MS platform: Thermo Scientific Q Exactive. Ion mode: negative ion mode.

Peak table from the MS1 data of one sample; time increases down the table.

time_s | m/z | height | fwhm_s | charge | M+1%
110 | 258.819 | 3.9e4 | 8 | - | -
110 | 120.988 | 3.9e4 | 8 | - | -
110 | 85.974 | 3.6e4 | 5 | - | -
111 | 186.104 | 3.2e5 | 18 | - | -
111 | 219.845 | 1.1e5 | 7 | - | -
111 | 155.911 | 8.9e4 | 6 | 1 | 18
111 | 177.845 | 8.0e4 | 16 | - | -
111 | 221.842 | 7.6e4 | 7 | - | -
111 | 519.348 | 6.0e4 | 11 | 1 | 38
111 | 223.849 | 4.5e4 | 15 | - | -
111 | 299.829 | 4.1e4 | 10 | - | -
111 | 256.822 | 3.7e4 | 9 | - | -
111 | 289.087 | 3.6e4 | 7 | - | -
111 | 263.852 | 3.3e4 | 8 | - | -
111 | 307.078 | 3.1e4 | 8 | - | -
111 | 299.866 | 3.1e4 | 6 | - | -
111 | 106.041 | 1.1e5 | 17 | - | -
111 | 105.961 | 5.1e4 | 37 | - | -
111 | 86.997 | 3.3e4 | 17 | - | -
112 | 215.051 | 1.5e5 | 12 | - | -
112 | 82.030 | 9.4e4 | 42 | - | -
112 | 206.942 | 6.1e4 | 15 | - | -
112 | 326.188 | 6.0e4 | 12 | - | -
112 | 158.072 | 5.2e4 | 14 | - | -
112 | 339.200 | 5.0e4 | 12 | - | -
112 | 89.970 | 4.3e4 | 11 | - | -
112 | 86.025 | 3.7e4 | 12 | - | -
112 | 403.264 | 3.1e4 | 11 | - | -
113 | 459.327 | 1.3e5 | 12 | 1 | 35
113 | 164.984 | 4.7e4 | 9 | - | -
113 | 187.107 | 3.9e4 | 18 | - | -
113 | 346.260 | 3.2e4 | 10 | - | -
113 | 142.973 | 1.5e5 | 10 | - | -
113 | 140.976 | 1.4e5 | 11 | - | -
113 | 195.976 | 1.2e5 | 9 | - | -
113 | 193.979 | 7.8e4 | 11 | - | -
113 | 87.973 | 6.2e4 | 12 | - | -
113 | 197.973 | 5.6e4 | 10 | - | -
113 | 219.027 | 5.5e4 | 8 | - | -
113 | 173.968 | 4.8e4 | 27 | - | -
113 | 200.961 | 4.5e4 | 7 | - | -
113 | 116.004 | 4.2e4 | 15 | - | -
113 | 217.035 | 3.7e4 | 9 | - | -
113 | 105.046 | 3.5e4 | 9 | - | -
114 | 146.966 | 9.2e4 | 7 | - | -
114 | 181.135 | 6.8e4 | 12 | - | -
114 | 218.031 | 6.7e4 | 9 | - | -
114 | 144.970 | 5.1e4 | 9 | - | -
114 | 161.936 | 3.7e4 | 15 | - | -
114 | 142.925 | 3.4e4 | 5 | - | -
114 | 325.184 | 3.2e5 | 12 | - | -
114 | 208.986 | 1.7e5 | 7 | - | -
114 | 180.032 | 8.9e4 | 3 | - | -
114 | 118.918 | 7.2e4 | 4 | - | -
114 | 210.983 | 5.9e4 | 7 | - | -
115 | 243.010 | 3.0e5 | 15 | - | -
115 | 113.061 | 2.9e5 | 4 | - | -
115 | 301.217 | 2.6e5 | 3 | - | -
115 | 126.905 | 2.6e5 | 22 | - | -
115 | 297.153 | 2.3e5 | 12 | - | -
115 | 139.998 | 2.1e5 | 4 | - | -
115 | 341.137 | 1.3e5 | 3 | - | -
115 | 295.264 | 1.3e5 | 2 | - | -
115 | 279.233 | 9.2e4 | 4 | - | -
115 | 241.217 | 8.9e4 | 4 | - | -
115 | 236.096 | 8.6e4 | 3 | - | -
115 | 355.153 | 8.5e4 | 2 | - | -
115 | 253.217 | 8.5e4 | 3 | - | -
115 | 94.965 | 8.5e4 | 6 | - | -
115 | 269.249 | 8.2e4 | 4 | - | -
115 | 225.008 | 7.9e4 | 2 | - | -
115 | 363.203 | 6.2e4 | 9 | - | -
115 | 415.174 | 4.9e4 | 3 | - | -
115 | 196.011 | 4.9e4 | 2 | - | -
115 | 165.067 | 4.6e4 | 6 | - | -
115 | 185.155 | 4.4e4 | 30 | - | -
115 | 137.061 | 4.3e4 | 10 | - | -
115 | 164.042 | 4.1e4 | 2 | - | -
116 | 271.228 | 3.2e5 | 2 | - | -
116 | 273.135 | 2.8e5 | 2 | - | -
116 | 215.092 | 2.6e5 | 3 | - | -
116 | 163.077 | 2.6e5 | 2 | - | -
116 | 201.113 | 2.5e5 | 2 | - | -
116 | 253.145 | 2.5e5 | 2 | - | -
116 | 602.346 | 2.4e5 | 3 | 1 | 37
116 | 241.073 | 2.2e5 | 2 | - | -
116 | 205.035 | 2.1e5 | 2 | - | -
116 | 145.087 | 2.0e5 | 3 | - | -
116 | 333.092 | 2.0e5 | 2 | - | -
116 | 269.140 | 1.9e5 | 2 | - | -
116 | 192.049 | 1.8e5 | 2 | - | -
116 | 331.176 | 1.8e5 | 2 | - | -
116 | 317.161 | 1.8e5 | 2 | - | -
116 | 129.020 | 1.7e5 | 3 | - | -
116 | 104.021 | 1.6e5 | 3 | - | -
116 | 329.191 | 1.6e5 | 2 | - | -
116 | 184.098 | 1.5e5 | 3 | - | -
116 | 199.134 | 1.5e5 | 3 | - | -
116 | 578.346 | 1.4e5 | 3 | - | -
116 | 299.259 | 1.4e5 | 2 | - | -
116 | 124.991 | 1.4e5 | 8 | - | -
116 | 243.124 | 1.3e5 | 3 | - | -
116 | 430.390 | 1.3e5 | 3 | - | -
116 | 229.108 | 1.2e5 | 2 | - | -
116 | 319.176 | 1.2e5 | 4 | - | -
116 | 227.202 | 1.2e5 | 3 | - | -
116 | 172.040 | 1.1e5 | 3 | - | -
116 | 301.166 | 1.1e5 | 2 | - | -
116 | 173.118 | 1.1e5 | 2 | - | -
116 | 512.268 | 1.1e5 | 2 | - | -
116 | 315.145 | 1.1e5 | 3 | - | -
116 | 313.239 | 1.0e5 | 2 | - | -
116 | 347.171 | 1.0e5 | 2 | - | -
116 | 241.181 | 9.5e4 | 2 | - | -
116 | 201.077 | 9.5e4 | 4 | - | -
116 | 167.071 | 9.5e4 | 3 | - | -
116 | 203.092 | 9.4e4 | 3 | - | -
116 | 174.059 | 9.2e4 | 2 | - | -
116 | 375.202 | 9.1e4 | 2 | - | -
116 | 402.359 | 9.0e4 | 2 | - | -
116 | 275.114 | 8.9e4 | 2 | - | -
116 | 126.936 | 8.8e4 | 2 | - | -
116 | 165.038 | 8.8e4 | 4 | - | -
116 | 239.129 | 8.7e4 | 2 | - | -
116 | 299.150 | 8.7e4 | 2 | - | -
116 | 257.140 | 8.7e4 | 3 | - | -
116 | 227.129 | 8.4e4 | 2 | - | -
116 | 287.150 | 8.4e4 | 2 | - | -
116 | 327.181 | 8.1e4 | 3 | - | -
116 | 333.156 | 8.1e4 | 4 | - | -
116 | 241.108 | 7.9e4 | 2 | - | -
116 | 166.051 | 7.8e4 | 3 | - | -
116 | 289.129 | 7.7e4 | 3 | - | -
116 | 351.166 | 7.5e4 | 2 | - | -
116 | 452.278 | 7.4e4 | 3 | - | -
116 | 129.092 | 7.2e4 | 54 | - | -
116 | 197.082 | 7.2e4 | 2 | - | -
116 | 217.108 | 7.1e4 | 3 | - | -
116 | 245.139 | 7.0e4 | 2 | - | -
116 | 373.187 | 7.0e4 | 2 | - | -
116 | 257.103 | 6.6e4 | 4 | - | -
116 | 335.171 | 6.6e4 | 4 | - | -
116 | 271.119 | 6.6e4 | 2 | - | -
116 | 231.087 | 6.6e4 | 2 | - | -
116 | 164.035 | 6.5e4 | 3 | - | -
116 | 245.103 | 6.2e4 | 12 | - | -
116 | 303.145 | 6.2e4 | 4 | - | -
116 | 391.198 | 6.1e4 | 5 | - | -
116 | 405.213 | 6.1e4 | 2 | - | -
116 | 315.254 | 6.0e4 | 2 | - | -
116 | 188.035 | 6.0e4 | 2 | - | -
116 | 353.137 | 5.9e4 | 2 | - | -
116 | 361.187 | 5.7e4 | 4 | - | -
116 | 172.098 | 5.7e4 | 20 | - | -
116 | 275.150 | 5.6e4 | 2 | - | -
116 | 357.192 | 5.4e4 | 2 | - | -
116 | 345.192 | 5.4e4 | 4 | - | -
116 | 149.061 | 5.3e4 | 31 | - | -
116 | 580.362 | 4.9e4 | 2 | - | -
116 | 844.562 | 4.9e4 | 5 | - | -
116 | 165.056 | 4.7e4 | 5 | - | -
116 | 211.098 | 4.6e4 | 3 | - | -
116 | 154.087 | 4.4e4 | 4 | - | -
116 | 225.113 | 4.3e4 | 4 | - | -
116 | 154.991 | 4.3e4 | 3 | - | -
116 | 321.155 | 4.1e4 | 10 | - | -
116 | 170.082 | 4.0e4 | 5 | - | -
116 | 155.108 | 4.0e4 | 15 | - | -
116 | 231.124 | 4.0e4 | 7 | - | -
116 | 153.092 | 3.9e4 | 2 | - | -
116 | 139.076 | 3.7e4 | 13 | - | -
116 | 582.377 | 2.8e5 | 4 | 1 | 30
116 | 530.302 | 2.5e5 | 3 | 1 | 24
116 | 558.333 | 1.8e5 | 3 | - | -
116 | 480.309 | 1.4e5 | 3 | - | -
116 | 578.302 | 1.4e5 | 3 | - | -
116 | 145.051 | 1.4e5 | 4 | - | -
116 | 347.153 | 1.3e5 | 2 | - | -
116 | 885.548 | 1.2e5 | 4 | 1 | 54
116 | 599.320 | 1.2e5 | 3 | - | -
116 | 171.832 | 1.2e5 | 5 | - | -
116 | 554.302 | 9.3e4 | 3 | - | -
116 | 277.129 | 8.6e4 | 3 | - | -
116 | 187.061 | 7.8e4 | 5 | - | -
116 | 165.019 | 5.8e4 | 4 | - | -
116 | 173.045 | 5.5e4 | 7 | - | -
116 | 560.329 | 5.1e4 | 2 | - | -
116 | 307.140 | 5.1e4 | 4 | - | -
116 | 365.182 | 4.6e4 | 2 | - | -
117 | 135.895 | 2.9e5 | 12 | - | -
117 | 840.575 | 2.8e5 | 5 | 1 | 54
117 | 816.531 | 1.5e5 | 5 | 1 | 52
117 | 816.575 | 1.4e5 | 4 | 1 | 45
117 | 305.161 | 1.4e5 | 5 | - | -
117 | 132.900 | 1.4e5 | 8 | - | -
117 | 868.606 | 9.4e4 | 5 | 1 | 51
117 | 810.528 | 8.0e4 | 4 | 1 | 48
117 | 792.531 | 7.5e4 | 5 | 1 | 45
117 | 864.575 | 6.1e4 | 4 | - | -
117 | 167.035 | 5.7e4 | 6 | - | -
117 | 138.860 | 5.3e4 | 23 | - | -
117 | 866.591 | 4.8e4 | 4 | - | -
117 | 291.145 | 4.1e4 | 15 | - | -
117 | 857.518 | 3.8e4 | 2 | - | -
117 | 140.919 | 3.4e4 | 2 | - | -
117 | 136.863 | 2.8e5 | 22 | - | -
117 | 164.838 | 1.6e5 | 16 | - | -
117 | 192.067 | 6.9e4 | 10 | - | -
117 | 530.279 | 5.0e4 | 10 | - | -
117 | 766.539 | 3.0e4 | 2 | - | -
118 | 166.835 | 1.7e5 | 17 | - | -
118 | 166.836 | 1.4e5 | 15 | - | -
118 | 168.832 | 6.9e4 | 17 | - | -
118 | 509.123 | 3.9e4 | 5 | - | -
119 | 180.860 | 6.0e4 | 18 | - | -
119 | 165.837 | 4.9e4 | 18 | - | -
119 | 178.859 | 4.3e4 | 19 | - | -
119 | 204.942 | 3.6e4 | 17 | - | -
119 | 125.899 | 2.6e5 | 20 | - | -
119 | 182.861 | 2.9e4 | 16 | - | -
120 | 177.860 | 4.1e4 | 14 | - | -
121 | 201.025 | 2.5e5 | 25 | 1 | 13
121 | 141.070 | 1.9e5 | 4 | - | -
121 | 155.866 | 1.7e5 | 19 | - | -
121 | 174.861 | 3.9e4 | 18 | - | -
121 | 254.939 | 3.7e4 | 12 | - | -
121 | 153.869 | 2.6e5 | 18 | - | -
121 | 223.020 | 9.2e4 | 14 | - | -
121 | 152.884 | 4.7e4 | 15 | - | -
121 | 236.971 | 3.0e4 | 16 | - | -
121 | 219.855 | 3.0e4 | 10 | - | -
121 | 157.863 | 2.9e4 | 13 | - | -
122 | 127.897 | 1.6e5 | 17 | - | -
122 | 130.017 | 7.0e4 | 15 | - | -
122 | 148.028 | 6.6e4 | 14 | - | -
122 | 167.837 | 2.1e5 | 4 | - | -
122 | 140.963 | 1.6e5 | 6 | - | -
122 | 149.024 | 1.3e5 | 58 | - | -
122 | 127.051 | 3.1e4 | 15 | - | -
123 | 161.842 | 5.5e4 | 21 | - | -
123 | 127.997 | 3.5e4 | 16 | - | -
123 | 200.805 | 3.0e4 | 16 | - | -
124 | 255.822 | 9.5e4 | 19 | - | -
124 | 127.001 | 9.4e4 | 16 | - | -
124 | 197.719 | 3.0e4 | 12 | - | -
124 | 140.963 | 1.8e5 | 7 | - | -
124 | 209.949 | 1.1e5 | 8 | - | -
124 | 126.905 | 1.0e5 | 4 | - | -
124 | 234.976 | 8.3e4 | 19 | - | -
124 | 94.981 | 6.0e4 | 26 | - | -
124 | 156.912 | 5.8e4 | 10 | - | -
124 | 231.077 | 5.5e4 | 10 | - | -
124 | 114.936 | 4.8e4 | 12 | - | -
124 | 203.023 | 3.9e4 | 19 | - | -
124 | 227.023 | 3.6e4 | 11 | - | -
124 | 121.944 | 3.0e4 | 16 | - | -
125 | 179.038 | 1.1e5 | 19 | - | -
125 | 146.966 | 4.8e4 | 12 | - | -
125 | 150.887 | 4.4e4 | 15 | - | -
125 | 259.816 | 3.2e4 | 16 | - | -
125 | 119.017 | 1.0e5 | 24 | - | -
125 | 218.993 | 4.5e4 | 14 | - | -
126 | 157.908 | 2.5e5 | 11 | 1 | 13
126 | 128.892 | 1.1e5 | 38 | 1 | 14
126 | 217.997 | 3.6e4 | 12 | - | -
127 | 198.954 | 1.7e5 | 40 | - | -
127 | 71.013 | 1.5e5 | 19 | - | -
127 | 176.961 | 1.0e5 | 28 | - | -
127 | 131.014 | 9.4e4 | 15 | - | -
127 | 132.946 | 5.2e4 | 25 | - | -
127 | 200.961 | 5.1e4 | 25 | - | -
127 | 121.073 | 3.4e4 | 9 | - | -
127 | 141.071 | 1.7e5 | 6 | - | -
127 | 218.031 | 4.5e4 | 25 | - | -
127 | 216.981 | 3.8e4 | 26 | - | -
127 | 141.030 | 2.9e4 | 23 | - | -
128 | 219.027 | 3.5e4 | 23 | - | -
128 | 120.988 | 3.4e4 | 10 | - | -
129 | 178.051 | 1.9e5 | 12 | 1 | 10
130 | 464.301 | 4.3e4 | 6 | - | -
130 | 192.958 | 1.3e5 | 43 | - | -
131 | 140.963 | 9.5e4 | 6 | - | -
131 | 99.009 | 8.6e4 | 14 | - | -
133 | 141.070 | 1.0e5 | 15 | - | -
134 | 252.998 | 3.1e4 | 31 | - | -
135 | 168.914 | 5.7e4 | 39 | - | -
136 | 208.991 | 5.7e4 | 38 | - | -
138 | 92.957 | 3.0e4 | 24 | - | -
138 | 146.028 | 4.3e4 | 17 | - | -
138 | 278.938 | 3.6e4 | 38 | - | -
139 | 166.018 | 5.6e4 | 24 | - | -
143 | 108.902 | 8.2e4 | 31 | - | -
143 | 286.968 | 3.7e4 | 24 | - | -
144 | 393.278 | 7.5e4 | 24 | 1 | 23
144 | 285.972 | 3.1e4 | 24 | - | -
145 | 171.004 | 4.0e4 | 15 | - | -
145 | 92.957 | 2.9e4 | 21 | - | -
146 | 365.246 | 1.5e5 | 23 | 1 | 19
146 | 328.484 | 1.5e5 | 10 | - | -
146 | 355.984 | 7.3e4 | 10 | - | -
146 | 183.999 | 5.2e4 | 15 | - | -
146 | 198.934 | 4.6e4 | 17 | - | -
146 | 305.977 | 3.9e4 | 10 | - | -
146 | 332.478 | 3.3e4 | 8 | - | -
147 | 330.481 | 1.5e5 | 9 | - | -
147 | 248.979 | 1.1e5 | 12 | - | -
147 | 301.983 | 1.0e5 | 11 | - | -
147 | 462.989 | 1.0e5 | 11 | - | -
147 | 327.486 | 7.5e4 | 9 | - | -
147 | 409.986 | 4.0e4 | 8 | - | -
147 | 515.992 | 3.3e4 | 8 | - | -
147 | 498.324 | 3.2e4 | 6 | - | -
147 | 123.949 | 2.1e5 | 12 | - | -
147 | 116.004 | 9.1e4 | 17 | - | -
147 | 246.982 | 6.4e4 | 11 | - | -
147 | 222.010 | 3.7e4 | 17 | - | -
147 | 407.989 | 3.4e4 | 10 | - | -
147 | 202.929 | 2.9e4 | 16 | - | -
148 | 125.946 | 2.0e5 | 12 | - | -
148 | 356.983 | 9.1e4 | 10 | - | -
148 | 460.992 | 6.9e4 | 11 | 1 | 41
148 | 464.986 | 6.5e4 | 12 | - | -
148 | 127.944 | 6.5e4 | 12 | - | -
148 | 118.001 | 6.0e4 | 17 | - | -
148 | 182.002 | 5.1e4 | 17 | - | -
148 | 224.007 | 4.9e4 | 13 | - | -
148 | 146.967 | 4.9e4 | 10 | - | -
148 | 357.982 | 4.5e4 | 10 | - | -
148 | 169.007 | 3.8e4 | 14 | - | -
148 | 110.917 | 3.4e4 | 12 | - | -
148 | 92.899 | 3.2e4 | 24 | - | -
148 | 490.489 | 3.1e4 | 8 | - | -
149 | 74.940 | 2.6e5 | 13 | - | -
149 | 329.483 | 1.7e5 | 9 | - | -
149 | 108.920 | 1.2e5 | 10 | - | -
149 | 106.923 | 1.1e5 | 12 | - | -
149 | 303.980 | 9.7e4 | 11 | - | -
149 | 331.480 | 7.9e4 | 10 | - | -
149 | 250.976 | 7.5e4 | 11 | - | -
149 | 200.931 | 5.9e4 | 18 | - | -
149 | 463.988 | 3.8e4 | 7 | - | -
149 | 178.950 | 3.3e4 | 12 | - | -
149 | 358.980 | 3.2e4 | 10 | - | -
149 | 353.987 | 3.0e4 | 8 | - | -
149 | 466.983 | 3.0e4 | 12 | - | -
149 | 199.970 | 1.2e5 | 10 | - | -
149 | 354.986 | 8.2e4 | 8 | - | -
149 | 91.967 | 7.5e4 | 11 | - | -
149 | 299.986 | 5.9e4 | 10 | - | -
149 | 237.003 | 4.6e4 | 16 | - | -
149 | 235.006 | 3.0e4 | 14 | - | -
151 | 144.870 | 1.0e5 | 36 | - | -
151 | 146.867 | 9.7e4 | 38 | - | -
151 | 148.864 | 3.0e4 | 37 | - | -
151 | 96.922 | 2.3e5 | 41 | - | -
151 | 242.961 | 4.2e4 | 24 | - | -
152 | 110.899 | 5.4e4 | 32 | - | -
152 | 170.911 | 3.5e4 | 38 | - | -
152 | 252.001 | 3.4e4 | 30 | - | -
152 | 130.957 | 1.3e5 | 34 | - | -
152 | 164.984 | 8.2e4 | 32 | - | -
152 | 132.954 | 4.8e4 | 32 | - | -
152 | 163.988 | 3.9e4 | 32 | - | -
153 | 99.009 | 9.4e4 | 21 | - | -
153 | 152.002 | 6.2e4 | 7 | - | -
153 | 218.965 | 5.8e4 | 25 | - | -
153 | 207.994 | 4.5e4 | 33 | - | -
153 | 173.004 | 4.2e4 | 16 | - | -
153 | 167.989 | 3.3e4 | 9 | - | -
154 | 190.037 | 1.3e5 | 9 | - | -
154 | 112.988 | 6.3e4 | 25 | - | -
154 | 176.981 | 4.5e4 | 40 | - | -
154 | 159.939 | 3.1e4 | 4 | - | -
154 | 174.964 | 2.8e5 | 7 | 1 | 6
154 | 160.935 | 1.3e5 | 4 | - | -
154 | 130.889 | 1.0e5 | 38 | - | -
154 | 131.014 | 8.5e4 | 4 | - | -
154 | 126.905 | 8.1e4 | 4 | - | -
154 | 173.968 | 6.7e4 | 7 | - | -
154 | 130.017 | 6.5e4 | 4 | - | -
154 | 132.886 | 4.2e4 | 10 | - | -
154 | 194.956 | 4.0e4 | 43 | - | -
155 | 216.981 | 1.2e5 | 5 | - | -
155 | 150.056 | 1.1e5 | 32 | - | -
155 | 149.024 | 1.0e5 | 7 | - | -
155 | 255.822 | 6.1e4 | 4 | - | -
155 | 257.819 | 5.7e4 | 4 | - | -
155 | 148.028 | 5.1e4 | 4 | - | -
155 | 218.993 | 4.1e4 | 3 | - | -
155 | 252.942 | 8.1e4 | 40 | - | -
155 | 248.973 | 4.3e4 | 38 | - | -
155 | 77.015 | 3.4e4 | 50 | - | -
155 | 169.070 | 3.4e4 | 16 | - | -
155 | 279.039 | 3.2e4 | 5 | - | -
156 | 141.070 | 2.5e5 | 3 | - | -
156 | 94.965 | 1.5e5 | 15 | - | -
156 | 166.835 | 1.2e5 | 7 | - | -
156 | 164.838 | 1.1e5 | 7 | - | -
156 | 166.836 | 8.9e4 | 7 | - | -
157 | 223.029 | 2.4e5 | 5 | - | -
